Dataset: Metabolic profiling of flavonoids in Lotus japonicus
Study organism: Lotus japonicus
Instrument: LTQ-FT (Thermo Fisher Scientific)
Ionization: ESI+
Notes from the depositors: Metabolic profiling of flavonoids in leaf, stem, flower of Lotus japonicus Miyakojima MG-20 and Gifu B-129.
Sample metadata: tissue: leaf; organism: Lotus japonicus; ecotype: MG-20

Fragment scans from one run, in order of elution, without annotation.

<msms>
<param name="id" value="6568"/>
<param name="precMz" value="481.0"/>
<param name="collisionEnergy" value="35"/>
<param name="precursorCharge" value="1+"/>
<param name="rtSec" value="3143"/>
<moz>438.1 439.2 440.0 441.0 455.6 456.7 457.5</moz>
<int>600 180 999 148 57 24 95</int>
</msms>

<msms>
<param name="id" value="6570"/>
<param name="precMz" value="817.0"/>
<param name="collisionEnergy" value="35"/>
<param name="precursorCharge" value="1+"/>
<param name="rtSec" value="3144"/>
<moz>242.2 244.2 344.1 346.0 347.0 347.9 438.0 439.0 440.0 441.0 441.9 442.9 444.0 454.8 455.6 457.4 459.9 532.0 533.9 535.1 536.0 619.0 620.1 621.0</moz>
<int>95 57 65 212 21 58 399 107 999 166 492 37 45 21 27 45 39 71 91 38 62 52 25 32</int>
</msms>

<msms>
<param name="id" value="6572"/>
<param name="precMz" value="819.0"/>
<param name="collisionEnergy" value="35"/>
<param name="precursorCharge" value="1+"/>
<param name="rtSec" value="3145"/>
<moz>242.1 244.2 344.0 346.1 347.0 348.0 350.0 438.0 439.3 440.0 441.0 441.9 442.9 443.9 457.5 458.7 459.6 532.0 534.0 534.9 535.9 536.9 619.1 621.0 722.8</moz>
<int>62 47 60 177 27 126 23 203 112 999 192 868 140 96 70 22 50 25 146 37 121 22 59 52 24</int>
</msms>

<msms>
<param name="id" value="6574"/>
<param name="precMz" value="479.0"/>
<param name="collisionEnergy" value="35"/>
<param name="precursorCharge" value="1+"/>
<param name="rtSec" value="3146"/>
<moz>438.0 438.9 455.5</moz>
<int>999 157 75</int>
</msms>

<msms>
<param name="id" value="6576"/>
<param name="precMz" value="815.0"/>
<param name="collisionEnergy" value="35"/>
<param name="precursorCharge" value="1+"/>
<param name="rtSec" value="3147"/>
<moz>242.1 244.1 342.0 344.0 345.4 346.0 348.0 438.0 439.0 439.9 440.9 442.0 455.6 457.6 532.0 533.0 534.0 535.9 617.1 618.4 619.1 620.1 720.8</moz>
<int>93 26 44 166 34 107 29 897 166 999 122 197 58 52 104 37 137 44 55 22 62 28 35</int>
</msms>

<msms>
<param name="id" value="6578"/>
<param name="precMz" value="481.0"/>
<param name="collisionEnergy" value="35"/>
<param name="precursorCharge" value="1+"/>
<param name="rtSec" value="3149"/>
<moz>438.0 439.2 440.0 441.0 455.6 456.8 457.6</moz>
<int>442 197 999 169 38 35 88</int>
</msms>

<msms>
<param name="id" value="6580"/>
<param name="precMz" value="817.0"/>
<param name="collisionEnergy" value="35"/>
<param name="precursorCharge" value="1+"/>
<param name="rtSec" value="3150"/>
<moz>242.1 244.1 342.0 343.9 346.0 347.0 348.0 438.0 439.3 440.0 441.0 441.9 443.1 444.1 456.8 457.6 459.7 532.0 534.0 535.1 536.0 617.1 619.1 620.1 621.2</moz>
<int>58 38 30 74 137 28 81 353 203 999 162 524 54 60 23 46 26 48 131 39 84 25 65 22 47</int>
</msms>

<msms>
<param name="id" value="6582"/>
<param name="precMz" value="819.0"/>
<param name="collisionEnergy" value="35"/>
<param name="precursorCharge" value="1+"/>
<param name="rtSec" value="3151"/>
<moz>242.2 244.1 344.0 346.1 347.4 348.0 350.1 438.0 439.9 441.0 442.0 443.0 444.0 457.5 459.6 531.8 533.4 534.0 535.1 536.0 537.0 619.1 620.3 621.1 722.8</moz>
<int>48 52 49 164 35 100 21 187 999 208 799 117 137 69 62 27 48 105 41 111 27 58 24 44 26</int>
</msms>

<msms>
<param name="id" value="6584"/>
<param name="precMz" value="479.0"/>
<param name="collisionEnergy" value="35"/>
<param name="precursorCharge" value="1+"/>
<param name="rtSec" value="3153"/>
<moz>438.0 439.1 455.5</moz>
<int>999 160 98</int>
</msms>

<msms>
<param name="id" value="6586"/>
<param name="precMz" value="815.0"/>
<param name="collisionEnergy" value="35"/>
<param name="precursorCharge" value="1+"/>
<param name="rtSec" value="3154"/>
<moz>242.1 244.1 342.2 344.0 345.1 346.1 438.0 439.0 440.0 441.0 442.0 455.0 455.8 457.6 532.1 533.0 534.0 535.0 535.9 617.2 619.1 620.1</moz>
<int>113 26 35 158 33 154 891 122 999 95 235 21 37 76 121 25 194 30 38 51 74 27</int>
</msms>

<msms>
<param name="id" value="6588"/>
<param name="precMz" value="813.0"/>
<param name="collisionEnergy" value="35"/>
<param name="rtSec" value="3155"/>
<moz>242.2 342.0 344.0 345.8 438.0 438.9 440.0 455.6 456.5 457.4 531.9 533.0 534.1 617.0 619.1 666.6 680.2 681.0 722.7 723.5 728.9 736.7 737.3 738.1 789.1 793.8 794.6 802.7</moz>
<int>94 41 143 84 999 126 474 81 30 38 123 28 79 60 63 90 193 319 37 100 33 377 733 304 220 28 59 419</int>
</msms>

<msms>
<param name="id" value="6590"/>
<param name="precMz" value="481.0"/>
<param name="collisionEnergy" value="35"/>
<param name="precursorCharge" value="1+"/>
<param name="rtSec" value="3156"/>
<moz>438.0 439.0 440.0 441.0 456.7 457.5</moz>
<int>120 114 999 165 22 91</int>
</msms>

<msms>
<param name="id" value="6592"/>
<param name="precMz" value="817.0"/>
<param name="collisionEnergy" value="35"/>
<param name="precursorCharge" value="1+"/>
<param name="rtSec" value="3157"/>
<moz>242.1 244.1 343.9 345.2 345.9 347.0 348.1 438.0 439.1 440.0 441.1 442.0 443.1 444.0 456.9 457.6 459.6 532.2 533.3 534.0 535.0 535.9 619.1 621.2</moz>
<int>33 37 90 23 134 26 64 396 90 999 197 347 28 29 33 29 21 70 28 137 27 48 57 23</int>
</msms>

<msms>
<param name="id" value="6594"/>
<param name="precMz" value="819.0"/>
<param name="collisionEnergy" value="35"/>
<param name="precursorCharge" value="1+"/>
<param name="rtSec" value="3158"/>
<moz>242.1 244.1 343.9 346.0 347.0 348.0 438.0 439.2 440.0 441.0 441.9 443.0 443.9 457.5 459.5 532.0 533.5 534.1 535.2 536.0 537.1 538.0 619.1 621.1 722.9</moz>
<int>84 49 56 179 27 144 188 82 999 199 865 156 142 39 51 27 43 103 45 116 20 20 56 54 27</int>
</msms>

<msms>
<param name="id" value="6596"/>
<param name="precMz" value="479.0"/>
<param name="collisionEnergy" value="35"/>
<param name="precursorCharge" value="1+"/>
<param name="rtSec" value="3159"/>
<moz>438.0 439.0 455.0 455.6</moz>
<int>999 169 22 80</int>
</msms>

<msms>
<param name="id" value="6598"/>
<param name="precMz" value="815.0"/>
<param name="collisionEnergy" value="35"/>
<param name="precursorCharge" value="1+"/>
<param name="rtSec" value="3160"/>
<moz>242.1 244.1 342.0 344.0 345.0 346.1 348.0 438.0 439.0 440.0 441.0 442.0 455.1 456.2 457.5 532.0 534.1 536.0 617.1 619.1 621.1</moz>
<int>78 37 42 150 22 114 49 779 134 999 93 241 29 28 71 132 139 41 49 64 27</int>
</msms>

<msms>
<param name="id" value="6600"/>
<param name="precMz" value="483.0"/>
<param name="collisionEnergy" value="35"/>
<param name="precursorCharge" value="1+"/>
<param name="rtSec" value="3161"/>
<moz>439.9 441.0 441.9 442.9 457.5 458.7 459.6</moz>
<int>206 326 999 159 25 40 75</int>
</msms>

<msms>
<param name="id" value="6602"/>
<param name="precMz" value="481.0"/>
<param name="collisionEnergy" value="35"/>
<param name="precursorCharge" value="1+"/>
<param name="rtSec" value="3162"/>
<moz>438.0 439.2 440.0 441.0 455.5 456.6 457.5</moz>
<int>310 217 999 169 34 21 105</int>
</msms>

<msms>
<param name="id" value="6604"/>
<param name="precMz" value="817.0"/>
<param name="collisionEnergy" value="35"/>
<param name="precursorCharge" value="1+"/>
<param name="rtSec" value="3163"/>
<moz>242.2 244.1 344.0 345.2 346.0 348.1 437.9 439.3 440.0 441.1 442.0 443.0 444.0 455.6 457.4 459.4 531.9 533.1 533.9 534.9 536.1 619.1 620.1</moz>
<int>81 46 95 22 162 37 463 144 999 230 399 45 26 22 71 27 61 28 135 40 59 66 22</int>
</msms>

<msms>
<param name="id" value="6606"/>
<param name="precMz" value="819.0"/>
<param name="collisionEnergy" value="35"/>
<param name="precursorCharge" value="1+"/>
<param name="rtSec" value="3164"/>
<moz>242.0 244.1 344.0 345.9 347.2 348.0 350.0 438.0 439.3 440.0 441.2 442.0 443.0 443.9 445.0 457.3 459.6 532.1 533.3 533.9 535.0 536.0 619.1 620.2 621.2 722.7</moz>
<int>66 54 69 185 30 134 24 226 116 999 281 914 139 117 23 73 73 24 20 137 33 151 51 22 60 20</int>
</msms>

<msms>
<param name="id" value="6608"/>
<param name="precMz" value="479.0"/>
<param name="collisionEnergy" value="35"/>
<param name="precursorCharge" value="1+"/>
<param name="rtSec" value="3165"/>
<moz>438.0 439.0 455.5</moz>
<int>999 158 83</int>
</msms>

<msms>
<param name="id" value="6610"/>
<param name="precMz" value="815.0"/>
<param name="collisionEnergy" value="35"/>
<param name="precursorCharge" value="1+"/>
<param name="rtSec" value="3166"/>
<moz>242.1 244.1 341.9 343.9 345.0 346.0 438.0 439.1 440.0 441.0 442.0 455.5 456.9 457.6 532.0 533.0 534.0 617.1 619.1 720.9</moz>
<int>74 23 27 179 24 112 999 198 730 102 50 52 24 42 130 32 118 56 42 21</int>
</msms>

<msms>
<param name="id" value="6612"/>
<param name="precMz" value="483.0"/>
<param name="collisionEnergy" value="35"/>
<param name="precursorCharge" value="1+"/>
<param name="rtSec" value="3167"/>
<moz>440.0 441.0 441.9 443.0 457.4 458.7 459.6</moz>
<int>999 262 806 135 90 35 71</int>
</msms>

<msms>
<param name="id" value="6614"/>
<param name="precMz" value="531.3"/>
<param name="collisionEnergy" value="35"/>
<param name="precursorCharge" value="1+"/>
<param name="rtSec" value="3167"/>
<moz>233.2 234.2 295.1 297.1 298.2 314.7</moz>
<int>243 26 60 999 125 61</int>
</msms>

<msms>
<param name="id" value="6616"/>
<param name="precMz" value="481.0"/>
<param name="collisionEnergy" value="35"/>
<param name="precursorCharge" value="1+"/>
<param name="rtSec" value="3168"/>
<moz>438.1 439.1 440.0 441.0 455.6 457.4</moz>
<int>484 160 999 145 45 108</int>
</msms>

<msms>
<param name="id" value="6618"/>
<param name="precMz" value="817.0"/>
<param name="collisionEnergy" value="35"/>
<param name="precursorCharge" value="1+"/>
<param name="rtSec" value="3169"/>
<moz>242.1 244.1 343.9 346.0 348.1 438.0 439.3 440.0 441.1 442.0 443.0 457.0 457.7 459.5 531.9 533.9 534.9 535.9 617.0 619.1 621.1</moz>
<int>68 40 111 152 45 480 176 999 180 276 38 39 41 20 64 135 33 56 20 62 23</int>
</msms>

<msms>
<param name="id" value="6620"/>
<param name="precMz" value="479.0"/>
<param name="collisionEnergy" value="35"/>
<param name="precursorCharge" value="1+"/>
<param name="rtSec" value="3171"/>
<moz>437.9 438.9 455.6</moz>
<int>999 165 77</int>
</msms>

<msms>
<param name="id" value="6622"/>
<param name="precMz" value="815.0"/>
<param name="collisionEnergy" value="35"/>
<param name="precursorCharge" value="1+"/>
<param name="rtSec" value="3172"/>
<moz>242.2 244.2 342.0 344.0 346.0 348.0 437.9 438.9 439.9 440.9 442.1 455.4 457.3 531.9 533.2 534.0 535.9 617.2 618.2 619.1 720.9</moz>
<int>68 35 21 154 152 28 787 159 999 112 196 54 67 101 48 111 35 42 25 49 23</int>
</msms>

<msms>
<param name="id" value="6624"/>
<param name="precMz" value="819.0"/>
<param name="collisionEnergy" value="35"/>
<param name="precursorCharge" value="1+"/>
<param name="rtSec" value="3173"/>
<moz>242.0 244.1 342.4 344.1 346.0 347.0 348.0 349.0 349.9 438.0 440.0 441.0 442.0 443.0 443.9 457.6 459.0 459.6 534.0 534.9 536.0 536.9 538.0 619.2 621.2</moz>
<int>48 51 23 64 193 27 166 70 29 180 999 237 957 147 172 60 40 65 173 47 126 42 30 75 52</int>
</msms>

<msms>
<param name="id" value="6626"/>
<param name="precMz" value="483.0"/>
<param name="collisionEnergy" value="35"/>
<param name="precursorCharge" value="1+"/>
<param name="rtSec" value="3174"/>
<moz>440.1 441.2 442.0 442.9 457.5 458.6 459.5</moz>
<int>999 235 592 101 90 22 56</int>
</msms>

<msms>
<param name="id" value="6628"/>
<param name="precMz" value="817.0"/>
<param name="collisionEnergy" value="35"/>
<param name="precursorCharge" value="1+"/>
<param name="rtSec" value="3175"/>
<moz>242.2 244.2 344.1 345.5 346.1 348.1 438.1 439.1 440.0 441.0 442.0 443.0 455.5 457.7 532.0 533.2 534.0 535.1 536.0 617.1 619.1</moz>
<int>64 29 92 28 140 37 459 86 999 153 265 38 32 53 61 23 125 28 32 22 56</int>
</msms>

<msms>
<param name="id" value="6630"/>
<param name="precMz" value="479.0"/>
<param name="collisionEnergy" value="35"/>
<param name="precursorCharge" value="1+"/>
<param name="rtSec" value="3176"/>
<moz>438.0 439.0 455.5</moz>
<int>999 138 91</int>
</msms>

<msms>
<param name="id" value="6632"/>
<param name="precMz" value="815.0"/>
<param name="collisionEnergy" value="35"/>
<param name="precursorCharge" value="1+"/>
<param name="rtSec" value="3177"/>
<moz>242.3 244.2 287.2 298.3 309.9 342.0 343.9 344.7 345.9 347.9 385.9 438.1 439.4 440.1 441.1 442.0 456.6 457.5 459.0 525.0 532.0 535.0 550.0 617.1 619.1 620.2 620.9 720.8</moz>
<int>109 110 24 58 53 26 268 131 165 110 65 687 380 999 44 174 152 118 37 84 235 34 31 47 32 37 149 21</int>
</msms>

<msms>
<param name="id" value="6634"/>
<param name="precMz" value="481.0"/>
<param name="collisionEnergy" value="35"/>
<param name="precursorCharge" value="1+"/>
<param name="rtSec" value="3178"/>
<moz>438.0 439.0 440.0 441.0 455.6 456.7 457.6</moz>
<int>360 112 999 144 28 26 85</int>
</msms>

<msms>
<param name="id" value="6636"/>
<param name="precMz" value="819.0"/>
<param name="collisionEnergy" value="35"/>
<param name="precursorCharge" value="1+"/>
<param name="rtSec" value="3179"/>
<moz>242.1 244.1 344.0 346.0 348.1 438.0 439.9 441.2 442.0 443.0 444.1 457.5 458.7 459.5 532.0 534.0 535.1 535.9 536.8 619.0 620.1 621.1 722.8</moz>
<int>57 53 55 162 114 185 999 237 762 132 108 63 24 43 24 122 37 112 23 52 23 54 30</int>
</msms>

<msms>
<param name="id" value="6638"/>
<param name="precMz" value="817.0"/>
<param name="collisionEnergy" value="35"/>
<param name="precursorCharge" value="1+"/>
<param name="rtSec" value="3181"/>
<moz>242.3 342.2 343.4 344.1 345.1 346.0 346.9 348.0 357.2 404.2 438.0 439.1 439.9 441.0 442.0 443.2 444.1 457.5 459.8 532.2 534.0 536.0 621.1</moz>
<int>59 23 40 83 43 122 34 128 24 24 280 149 999 201 499 35 58 72 24 63 114 92 21</int>
</msms>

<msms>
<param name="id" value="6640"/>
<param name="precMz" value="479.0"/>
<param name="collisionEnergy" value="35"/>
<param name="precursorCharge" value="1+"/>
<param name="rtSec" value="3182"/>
<moz>438.0 439.0 455.5</moz>
<int>999 126 108</int>
</msms>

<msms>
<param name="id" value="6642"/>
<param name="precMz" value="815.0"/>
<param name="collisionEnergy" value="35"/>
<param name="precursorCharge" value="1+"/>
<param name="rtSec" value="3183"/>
<moz>242.1 244.1 306.0 342.1 343.9 346.0 348.1 437.9 438.9 440.0 441.4 442.1 455.5 456.8 457.5 459.6 531.9 533.1 533.9 535.9 616.9 619.1</moz>
<int>86 48 23 39 137 147 30 999 129 959 77 209 69 40 45 20 109 47 166 69 50 94</int>
</msms>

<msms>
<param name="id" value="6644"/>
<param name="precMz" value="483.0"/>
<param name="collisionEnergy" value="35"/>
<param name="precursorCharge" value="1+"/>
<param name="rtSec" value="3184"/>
<moz>440.0 441.0 441.9 442.9 457.6 458.8 459.6</moz>
<int>999 212 628 100 93 29 54</int>
</msms>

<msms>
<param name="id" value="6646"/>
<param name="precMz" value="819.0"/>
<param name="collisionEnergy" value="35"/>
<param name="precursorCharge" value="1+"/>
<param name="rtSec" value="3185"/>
<moz>242.2 244.1 343.9 346.1 347.1 348.0 349.0 437.9 440.0 441.0 442.0 443.0 444.1 445.0 457.7 458.9 459.8 531.8 532.8 533.9 534.9 535.9 537.3 619.1 620.5 621.1 622.2</moz>
<int>68 59 58 197 30 129 25 174 999 190 879 167 150 27 56 36 34 22 22 114 40 128 22 66 23 42 23</int>
</msms>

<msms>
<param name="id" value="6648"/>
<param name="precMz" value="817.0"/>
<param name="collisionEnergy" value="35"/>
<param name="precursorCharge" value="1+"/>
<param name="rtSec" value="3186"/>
<moz>242.2 244.0 342.1 343.9 344.9 346.0 347.0 348.1 438.0 439.3 440.0 440.9 441.9 442.9 444.1 455.4 456.7 457.7 459.6 532.0 533.8 535.0 536.0 617.1 619.0 619.9 621.1</moz>
<int>92 48 35 106 22 184 24 59 546 193 999 179 437 54 45 28 35 62 39 78 180 57 56 39 100 22 25</int>
</msms>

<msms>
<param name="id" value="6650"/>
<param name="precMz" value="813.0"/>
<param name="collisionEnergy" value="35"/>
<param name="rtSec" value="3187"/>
<moz>242.1 258.0 342.0 344.1 346.2 437.9 439.0 440.1 455.4 457.6 532.0 532.9 534.0 617.1 619.1 680.5 681.6 719.0 723.3 736.7 737.4 738.0 802.7</moz>
<int>83 26 35 138 63 999 106 510 58 41 143 30 73 59 45 41 25 35 21 38 140 27 49</int>
</msms>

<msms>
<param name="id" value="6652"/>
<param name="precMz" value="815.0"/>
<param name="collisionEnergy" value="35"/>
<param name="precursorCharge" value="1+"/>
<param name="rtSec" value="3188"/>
<moz>242.1 260.0 317.0 342.1 344.0 346.0 438.0 439.2 440.0 441.1 442.1 454.8 455.5 457.1 458.0 531.9 533.1 534.0 536.0 617.2 619.1 720.9 722.9</moz>
<int>92 21 33 39 222 164 888 180 999 140 287 22 21 40 41 107 24 130 23 59 54 30 30</int>
</msms>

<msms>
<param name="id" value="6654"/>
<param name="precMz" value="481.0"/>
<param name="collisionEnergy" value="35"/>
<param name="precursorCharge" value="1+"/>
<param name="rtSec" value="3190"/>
<moz>438.0 439.2 440.0 441.0 455.5 456.9 457.6</moz>
<int>486 202 999 194 44 46 80</int>
</msms>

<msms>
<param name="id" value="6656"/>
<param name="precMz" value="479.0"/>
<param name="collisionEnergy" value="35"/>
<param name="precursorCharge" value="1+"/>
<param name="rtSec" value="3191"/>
<moz>438.0 438.9 455.5</moz>
<int>999 170 89</int>
</msms>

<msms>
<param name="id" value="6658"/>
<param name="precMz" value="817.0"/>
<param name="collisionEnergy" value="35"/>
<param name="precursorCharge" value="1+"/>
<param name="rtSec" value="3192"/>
<moz>242.2 244.2 342.1 344.1 345.3 346.1 348.2 438.1 439.2 440.0 441.0 442.0 443.1 455.6 457.6 532.0 533.3 534.0 535.0 536.0 617.2 619.1</moz>
<int>55 30 21 96 23 133 34 456 116 999 154 257 32 35 58 65 22 125 26 35 23 46</int>
</msms>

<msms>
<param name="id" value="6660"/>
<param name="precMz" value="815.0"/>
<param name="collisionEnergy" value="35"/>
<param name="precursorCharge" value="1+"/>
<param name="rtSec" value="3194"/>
<moz>242.2 342.0 344.0 345.0 346.0 438.1 439.0 440.0 440.9 455.7 457.5 532.0 533.0 534.0 617.1 619.1</moz>
<int>73 33 157 24 99 999 158 688 96 56 42 138 29 94 59 37</int>
</msms>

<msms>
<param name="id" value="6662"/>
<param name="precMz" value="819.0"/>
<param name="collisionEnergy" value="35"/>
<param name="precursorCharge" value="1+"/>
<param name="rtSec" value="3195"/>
<moz>242.2 244.2 344.1 345.3 346.1 347.1 348.1 438.1 439.3 440.1 441.1 442.0 443.0 444.0 457.6 458.8 459.6 532.0 534.0 535.0 536.0 537.0 619.0 621.1 722.8</moz>
<int>60 46 61 21 160 26 117 193 78 999 172 832 126 95 55 24 47 27 132 37 112 22 55 46 30</int>
</msms>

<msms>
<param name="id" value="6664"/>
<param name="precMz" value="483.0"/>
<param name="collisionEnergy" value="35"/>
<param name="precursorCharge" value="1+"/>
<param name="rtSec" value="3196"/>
<moz>440.1 441.0 441.9 442.9 457.5 459.6</moz>
<int>999 142 425 56 69 39</int>
</msms>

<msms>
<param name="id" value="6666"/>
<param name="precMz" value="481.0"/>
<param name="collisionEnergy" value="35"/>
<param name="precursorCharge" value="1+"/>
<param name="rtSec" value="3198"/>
<moz>437.9 438.9 439.9 441.0 456.9 457.6</moz>
<int>103 125 999 182 49 72</int>
</msms>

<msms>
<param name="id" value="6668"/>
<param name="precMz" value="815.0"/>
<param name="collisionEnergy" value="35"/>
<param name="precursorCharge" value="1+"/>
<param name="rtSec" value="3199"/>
<moz>242.2 342.1 344.1 345.0 346.1 438.1 439.2 440.1 441.1 455.7 457.6 532.0 533.2 534.0 617.0 619.1</moz>
<int>74 33 153 20 99 999 189 651 86 51 42 140 32 91 54 34</int>
</msms>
